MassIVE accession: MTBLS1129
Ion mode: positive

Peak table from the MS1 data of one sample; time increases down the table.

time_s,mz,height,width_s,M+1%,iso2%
77,307.907,3.7e3,59,-,-
77,348.069,9.5e3,6,12,-
78,255.010,3.5e3,9,-,-
78,257.975,6.9e3,17,-,-
78,279.092,6.0e3,4,-,-
78,146.976,3.4e3,19,-,-
79,236.995,3.8e3,3,-,-
80,255.942,8.6e3,2,-,-
80,137.970,3.6e3,9,-,-
80,231.910,4.9e3,3,-,-
81,279.096,5.5e3,3,-,-
81,216.086,3.4e3,38,-,-
82,220.023,5.9e3,21,-,-
82,130.016,3.8e3,3,-,-
82,274.965,3.4e3,10,-,-
82,272.936,5.0e3,9,-,-
82,325.919,3.3e3,24,-,-
83,185.115,6.2e3,8,-,-
83,241.979,3.5e3,7,-,-
83,220.026,6.0e3,3,-,-
83,158.961,7.8e3,28,-,-
83,111.010,4.8e3,76,-,-
83,220.166,3.3e3,44,-,-
84,218.977,4.5e3,2,-,-
84,126.991,4.4e3,41,-,-
86,218.974,4.3e3,3,-,-
87,279.910,3.3e3,8,-,-
87,218.977,3.8e3,3,-,-
88,322.054,5.1e3,7,-,-
88,269.089,3.9e3,3,-,-
88,306.081,1.4e4,6,-,-
88,159.027,1.2e4,6,-,-
88,112.006,4.7e3,69,-,-
89,353.040,1.8e4,6,-,-
89,284.099,8.1e3,6,-,-
89,279.096,5.3e3,2,-,-
89,412.076,3.5e3,6,36,-
89,220.999,1.4e4,6,-,-
89,229.155,8.7e3,3,-,-
89,308.047,8.7e3,8,-,-
89,370.030,3.3e3,6,-,-
89,371.050,7.5e3,6,-,-
89,119.034,5.3e3,6,-,-
89,193.003,4.0e3,6,-,-
89,237.989,3.6e3,3,-,-
89,236.999,3.5e3,3,-,-
89,241.979,3.4e3,2,-,-
89,154.020,3.2e3,6,21,-
90,309.042,6.1e3,8,-,-
90,429.065,4.0e3,7,16,-
91,88.952,2.4e4,1,-,-
91,141.000,2.0e4,5,-,-
91,77.038,1.6e4,2,-,-
91,198.940,1.4e4,1,-,-
91,318.877,1.2e4,2,-,-
91,88.022,9.8e3,2,-,-
91,100.112,9.2e3,2,-,-
91,350.833,8.4e3,2,-,-
91,368.844,6.5e3,2,-,-
91,216.951,4.6e3,2,-,-
91,85.967,3.1e3,2,-,-
92,272.933,5.7e3,4,-,-
92,218.974,5.0e3,3,-,-
92,130.016,4.0e3,5,-,-
93,231.907,4.9e3,3,-,-
93,185.115,6.2e3,4,-,-
94,218.151,1.2e4,24,13,-
94,126.995,3.8e3,2,-,-
94,236.999,3.5e3,3,-,-
94,274.965,3.5e3,5,-,-
94,255.010,3.5e3,7,-,-
95,272.933,5.0e3,4,-,-
95,218.977,4.6e3,2,-,-
95,129.980,3.9e3,4,-,-
97,153.054,1.2e4,5,-,-
98,149.060,1.5e4,5,11,-
98,166.086,1.3e4,5,-,-
98,177.056,3.1e3,5,-,-
99,236.999,3.4e3,4,-,-
99,129.979,3.4e3,3,-,-
99,231.907,5.0e3,8,-,-
100,236.073,2.4e4,2,-,-
100,272.936,5.2e3,3,-,-
100,235.049,6.0e3,5,-,-
100,195.960,5.0e3,16,-,-
100,157.104,3.5e3,5,-,-
101,325.919,3.5e3,13,-,-
103,128.019,2.2e4,59,-,-
103,187.056,6.4e3,51,-,-
103,145.002,3.8e3,51,-,-
103,130.016,3.7e3,7,-,-
104,273.955,1.4e4,51,-,-
104,290.945,9.0e3,50,-,-
104,146.976,3.3e3,21,-,-
104,118.122,9.6e3,49,-,-
104,220.023,7.5e3,13,-,-
104,162.007,4.7e3,52,-,-
104,357.077,3.7e3,53,-,-
104,325.915,3.2e3,4,-,-
104,203.034,1.0e4,50,-,-
